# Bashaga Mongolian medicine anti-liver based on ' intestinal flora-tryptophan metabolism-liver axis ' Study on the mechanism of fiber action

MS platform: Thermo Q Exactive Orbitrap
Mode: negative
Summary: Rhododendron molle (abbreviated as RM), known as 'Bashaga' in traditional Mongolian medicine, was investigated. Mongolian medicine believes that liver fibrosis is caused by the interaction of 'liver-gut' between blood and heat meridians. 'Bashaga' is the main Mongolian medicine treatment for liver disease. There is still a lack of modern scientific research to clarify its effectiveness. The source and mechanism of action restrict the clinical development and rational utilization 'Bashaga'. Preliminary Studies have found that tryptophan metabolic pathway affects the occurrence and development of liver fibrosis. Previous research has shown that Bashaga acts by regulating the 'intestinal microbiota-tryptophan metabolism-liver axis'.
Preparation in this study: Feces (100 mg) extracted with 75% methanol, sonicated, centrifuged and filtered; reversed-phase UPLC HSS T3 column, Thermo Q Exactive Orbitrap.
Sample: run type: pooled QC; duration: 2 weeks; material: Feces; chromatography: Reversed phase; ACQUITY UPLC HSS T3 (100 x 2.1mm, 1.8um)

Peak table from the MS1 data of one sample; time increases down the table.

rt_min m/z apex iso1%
4.55 134.035 6.0e4 -
4.55 136.050 5.0e4 -
4.55 467.210 4.7e4 -
4.55 141.029 4.3e4 -
4.55 160.039 3.8e4 -
4.55 163.061 3.8e4 -
4.55 123.019 3.3e4 -
4.58 485.291 3.8e5 31
4.58 911.500 3.4e5 -
4.58 855.473 2.0e5 46
4.58 280.622 1.1e5 -
4.58 361.202 9.6e4 -
4.58 493.280 5.1e4 -
4.58 397.259 3.5e4 -
4.58 145.930 2.6e4 -
4.62 293.139 1.6e5 -
4.62 213.113 4.1e4 -
4.69 521.348 2.2e5 -
4.69 795.453 1.4e5 46
4.69 179.935 2.5e4 -
4.69 117.054 2.3e4 -
4.73 498.289 4.2e5 -
4.73 399.184 1.8e5 -
4.73 285.207 1.7e5 -
4.73 323.153 1.6e5 -
4.73 241.144 1.1e5 -
4.73 333.207 1.1e5 -
4.73 331.155 8.7e4 -
4.73 381.264 5.2e4 -
4.73 303.109 3.8e4 -
4.73 309.171 3.5e4 -
4.73 229.180 2.9e4 -
4.73 123.893 2.4e4 -
4.73 197.800 2.4e4 -
4.73 514.338 2.3e4 -
4.77 245.894 4.6e5 -
4.77 501.322 4.6e5 34
4.77 407.174 4.5e5 23
4.77 720.357 4.0e5 -
4.77 391.180 3.1e5 -
4.77 471.275 3.1e5 -
4.77 291.124 2.8e5 -
4.77 449.185 2.1e5 -
4.77 239.903 2.0e5 -
4.77 149.912 1.9e5 -
4.77 343.072 1.8e5 -
4.77 447.311 1.8e5 25
4.77 225.055 1.7e5 -
4.77 471.242 1.6e5 25
4.77 225.926 1.5e5 -
4.77 377.233 1.4e5 -
4.77 569.314 1.4e5 -
4.77 505.317 1.3e5 -
4.77 396.215 1.3e5 -
4.77 479.338 1.2e5 -
4.77 379.214 1.2e5 -
4.77 307.119 1.2e5 -
4.77 240.902 1.2e5 -
4.77 497.349 1.2e5 -
4.77 193.910 1.1e5 -
4.77 565.284 1.1e5 -
4.77 397.168 9.6e4 -
4.77 498.250 8.9e4 -
4.77 247.892 7.8e4 -
4.77 535.363 6.9e4 -
4.77 449.255 6.9e4 -
4.77 166.891 6.5e4 -
4.77 279.797 6.3e4 -
4.77 307.191 6.0e4 -
4.77 611.344 6.0e4 -
4.77 357.228 5.9e4 -
4.77 385.205 5.7e4 -
4.77 463.271 5.4e4 -
4.77 353.197 5.3e4 -
4.77 350.205 5.2e4 -
4.77 306.815 5.2e4 -
4.77 553.338 5.1e4 -
4.77 539.268 4.6e4 -
4.77 339.217 4.3e4 -
4.77 305.176 3.9e4 -
4.77 496.336 3.8e4 -
4.77 383.244 3.7e4 -
4.80 327.181 1.1e5 -
4.80 765.442 1.0e5 -
4.80 184.901 2.7e4 -
4.88 526.321 2.8e5 -
4.88 467.313 2.2e5 -
4.88 267.127 1.7e5 -
4.88 387.254 1.6e5 -
4.88 553.320 1.3e5 -
4.88 421.307 1.2e5 -
4.88 524.305 1.2e5 -
4.88 221.118 9.0e4 -
4.88 469.226 5.5e4 -
4.88 145.941 2.5e4 -
4.91 433.259 9.9e4 -
4.91 619.257 7.3e4 -
4.95 487.307 3.5e5 36
4.95 357.174 2.4e5 21
4.95 351.217 2.2e5 -
4.95 389.270 1.7e5 -
4.95 591.318 1.3e5 -
4.95 435.275 1.2e5 -
4.95 535.237 5.2e4 -
4.95 483.332 3.5e4 -
4.95 315.109 3.1e4 -
4.95 197.798 3.0e4 -
4.95 241.886 2.7e4 -
4.95 375.217 2.4e4 -
4.99 255.160 5.2e5 16
4.99 207.102 5.2e5 -
4.99 224.826 4.5e5 -
4.99 651.411 3.6e5 35
4.99 313.238 3.1e5 -
4.99 251.092 2.8e5 -
4.99 498.289 2.7e5 -
4.99 475.306 2.4e5 36
4.99 515.301 2.1e5 -
4.99 257.819 2.0e5 -
4.99 243.160 1.9e5 -
4.99 255.822 1.7e5 -
4.99 212.884 1.6e5 -
4.99 453.286 1.5e5 -
4.99 149.993 1.5e5 -
4.99 509.312 1.1e5 -
4.99 285.126 1.1e5 -
4.99 129.975 9.2e4 -
4.99 208.936 9.1e4 -
4.99 501.286 8.9e4 -
4.99 383.223 8.2e4 -
4.99 205.839 7.8e4 -
4.99 373.169 7.5e4 -
4.99 259.816 7.5e4 -
4.99 207.836 6.5e4 -
4.99 122.035 6.2e4 -
4.99 287.746 5.5e4 -
4.99 221.842 5.4e4 -
4.99 105.959 5.1e4 -
4.99 511.273 5.0e4 -
4.99 241.758 4.5e4 -
4.99 188.912 4.4e4 -
4.99 107.024 4.3e4 -
4.99 158.977 4.1e4 -
4.99 423.206 3.9e4 -
4.99 252.916 3.3e4 -
4.99 229.915 3.1e4 -
4.99 137.034 2.9e4 -
4.99 163.913 2.9e4 -
4.99 234.158 2.9e4 -
4.99 165.055 2.8e4 -
5.02 399.184 1.7e5 15
5.02 209.948 1.3e5 -
5.02 438.294 9.6e4 -
5.02 485.327 8.0e4 -
5.02 292.622 6.7e4 -
5.02 555.353 6.5e4 -
5.02 293.630 5.9e4 -
5.02 385.260 5.5e4 -
5.02 134.046 3.9e4 -
5.02 119.946 3.5e4 -
5.02 127.869 3.1e4 -
5.06 186.897 4.7e5 -
5.06 213.916 4.3e5 -
5.06 188.894 1.4e5 -
5.06 503.232 1.1e5 -
5.06 457.296 7.7e4 -
5.10 307.856 4.6e5 -
5.10 324.846 2.8e5 -
5.10 554.718 1.3e5 -
5.10 482.789 1.2e5 -
5.10 360.193 1.1e5 -
5.10 353.849 9.1e4 -
5.10 552.724 5.6e4 -
5.10 343.249 5.2e4 -
5.10 314.817 5.2e4 -
5.10 218.868 4.5e4 -
5.10 402.312 3.6e4 -
5.10 196.906 3.3e4 -
5.10 492.771 3.3e4 -
5.10 383.208 3.2e4 -
5.10 420.841 3.2e4 -
5.10 341.836 2.8e4 -
5.10 237.061 2.4e4 -
5.10 117.054 2.3e4 -
5.10 337.876 2.2e4 -
5.13 377.200 4.7e5 22
5.13 451.270 2.9e5 25
5.13 535.364 1.8e5 32
5.13 485.291 1.6e5 28
5.13 553.284 1.2e5 -
5.13 445.296 8.7e4 30
5.13 545.279 7.3e4 -
5.13 719.413 7.0e4 -
5.13 196.926 5.5e4 -
5.13 259.191 5.2e4 -
5.13 459.311 4.1e4 -
5.13 191.928 3.8e4 -
5.13 138.906 3.4e4 -
5.13 525.340 3.4e4 -
5.13 151.039 2.5e4 -
5.13 494.321 2.2e4 -
5.17 311.186 1.5e5 -
5.17 249.113 1.1e5 -
5.17 811.484 7.0e4 -
5.17 495.296 6.7e4 -
5.21 498.282 1.4e5 -
5.21 495.333 1.1e5 34
5.21 567.299 6.0e4 -
5.24 539.304 3.9e5 -
5.24 410.231 2.5e5 29
5.24 237.186 5.0e4 -
5.24 391.213 4.9e4 -
5.24 335.223 4.7e4 -
5.24 555.331 4.7e4 -
5.24 326.205 3.0e4 -
5.24 171.065 2.8e4 -
5.24 130.040 2.5e4 -
5.28 459.273 5.0e5 -
5.28 473.327 4.4e5 39
5.28 883.502 4.2e5 53
5.28 926.483 1.8e5 64
5.28 578.219 1.6e5 33
5.28 552.127 1.6e5 32
5.28 554.204 1.5e5 29
5.28 461.291 1.5e5 32
5.28 580.197 1.5e5 33
5.28 535.220 1.3e5 40
5.28 605.203 1.2e5 -
5.28 265.144 1.1e5 -
5.28 423.275 1.1e5 -
5.28 361.196 1.1e5 -
5.28 498.318 9.6e4 -
5.28 527.187 9.1e4 -
5.28 421.259 8.9e4 -
5.28 521.242 7.8e4 -
5.28 423.185 7.5e4 -
5.28 401.200 7.2e4 -
5.28 419.244 6.5e4 -
5.28 571.195 6.3e4 -
5.28 582.213 6.1e4 -
5.28 556.120 4.9e4 -
5.28 225.055 4.4e4 -
5.28 555.298 3.7e4 -
5.28 126.880 2.4e4 -
5.28 407.244 2.2e4 -
5.35 683.145 2.3e5 33
5.35 317.175 1.4e5 -
5.35 497.348 1.4e5 -
5.35 459.115 8.7e4 -
5.35 897.482 8.0e4 -
5.35 700.134 7.2e4 -
5.35 727.238 5.6e4 -
5.35 535.273 4.4e4 -
5.35 489.286 3.0e4 -
5.39 491.301 1.4e5 -
5.39 549.103 1.4e5 -
5.39 393.195 1.4e5 -
5.39 269.176 8.9e4 -
5.39 449.291 8.3e4 -
5.39 505.354 7.3e4 -
5.39 177.091 5.0e4 -
5.39 439.270 3.5e4 -
5.42 222.829 5.4e5 -
5.42 680.327 5.0e5 -
5.42 721.429 4.5e5 46
5.42 193.815 4.0e5 -
5.42 593.130 3.9e5 29
5.42 486.318 3.5e5 -
5.42 596.324 3.4e5 34
5.42 313.238 3.2e5 -
5.42 381.172 2.8e5 -
5.42 695.274 2.7e5 -
5.42 164.835 2.4e5 -
5.42 921.484 2.4e5 -
5.42 501.322 2.3e5 30
5.42 497.294 2.1e5 31
5.42 459.179 1.7e5 -
5.42 178.833 1.7e5 -
5.42 196.811 1.6e5 -
5.42 403.249 1.6e5 -
5.42 503.338 1.5e5 33
5.42 487.173 1.4e5 -
5.42 145.861 1.4e5 -
5.42 407.211 1.3e5 -
5.42 712.264 1.2e5 -
5.42 553.320 1.2e5 -
5.42 659.318 1.2e5 -
5.42 526.320 1.0e5 -
5.42 551.304 1.0e5 -
5.42 523.327 9.7e4 -
5.42 534.306 9.4e4 -
5.42 221.081 9.1e4 -
5.42 457.281 8.9e4 -
5.42 355.249 8.6e4 -
5.42 473.291 8.3e4 -
5.42 509.312 7.8e4 -
5.42 655.440 7.7e4 -
5.42 136.862 7.4e4 -
5.42 698.909 6.6e4 -
5.42 158.846 5.9e4 -
5.42 572.343 5.4e4 -
5.42 533.348 5.4e4 -
5.42 122.023 4.2e4 -
5.42 268.779 4.0e4 -
5.42 527.304 3.9e4 -
5.46 170.883 3.2e5 -
5.46 124.890 3.2e5 -
5.46 212.884 1.5e5 -
5.46 491.210 1.2e5 -
5.46 493.317 1.2e5 -
5.46 549.253 1.1e5 -
5.46 781.558 9.5e4 -
5.46 399.184 9.3e4 -
5.46 591.318 8.8e4 -
5.46 203.798 8.6e4 -
5.46 491.338 7.8e4 -
5.46 179.841 7.5e4 -
5.46 201.149 6.4e4 -
5.46 557.369 5.2e4 -
5.46 356.047 5.0e4 -
5.46 585.400 4.6e4 -
5.46 657.457 4.5e4 -
5.46 306.816 3.8e4 -
5.46 161.884 3.5e4 -
5.46 252.916 3.5e4 -
5.46 362.714 3.5e4 -
5.46 453.285 3.4e4 -
5.46 553.339 3.1e4 -
5.50 633.400 5.4e5 46
5.50 309.207 1.6e5 -
5.50 731.494 5.7e4 -
5.50 442.794 3.3e4 -
5.50 387.275 2.7e4 -
5.50 543.263 2.3e4 -
5.53 309.171 3.8e5 -
5.53 519.278 1.4e5 -
5.53 243.196 3.4e4 -
5.53 467.301 2.5e4 -
5.57 407.280 3.1e5 -
5.57 891.473 1.1e5 50
5.57 465.298 1.1e5 -
5.57 457.295 8.9e4 -
5.57 401.281 4.8e4 -
5.57 475.344 4.6e4 -
5.57 117.018 2.5e4 -
5.60 236.105 4.4e5 -
5.60 452.265 4.3e5 -
5.60 779.546 4.2e5 -
5.60 307.191 3.5e5 -
5.60 550.111 3.2e5 29
5.60 262.858 3.0e5 -
5.60 221.154 3.0e5 -
5.60 327.218 2.6e5 21
5.60 474.247 2.3e5 -
5.60 498.784 2.3e5 -
5.60 198.808 2.2e5 -
5.60 489.359 1.9e5 -
5.60 251.201 1.5e5 -
5.60 681.129 1.5e5 -
5.60 463.343 1.5e5 32
5.60 552.189 1.4e5 -
5.60 405.264 1.4e5 -
5.60 279.160 1.4e5 -
5.60 456.014 1.3e5 -
5.60 365.233 1.3e5 -
5.60 578.181 1.2e5 -
5.60 454.017 1.2e5 -
5.60 426.250 1.1e5 -
5.60 280.869 9.3e4 -
5.60 205.839 8.9e4 -
5.60 377.233 8.6e4 -
5.60 554.105 8.5e4 -
5.60 179.841 8.2e4 -
5.60 603.187 8.0e4 -
5.60 292.869 7.2e4 -
5.60 525.172 7.0e4 -
5.60 525.288 6.8e4 -
5.60 218.868 6.8e4 -
5.60 197.798 6.8e4 -
5.60 569.179 6.7e4 -
5.60 511.327 6.5e4 -
5.60 393.101 6.4e4 -
5.60 576.203 6.4e4 -
5.60 471.242 6.0e4 -
5.60 513.288 5.9e4 -
5.60 660.708 5.8e4 -
5.60 419.292 5.5e4 -
5.60 480.793 5.3e4 -
5.60 406.793 4.9e4 -
5.60 477.358 4.8e4 -
5.60 279.848 4.6e4 -
5.60 529.242 4.5e4 -
5.60 499.326 4.4e4 -
5.60 363.218 4.2e4 -
5.60 260.863 4.1e4 -
5.60 157.862 4.0e4 -
5.60 496.788 3.6e4 -
5.60 237.061 2.3e4 -
5.64 174.955 4.0e5 -
5.64 449.327 3.7e5 38
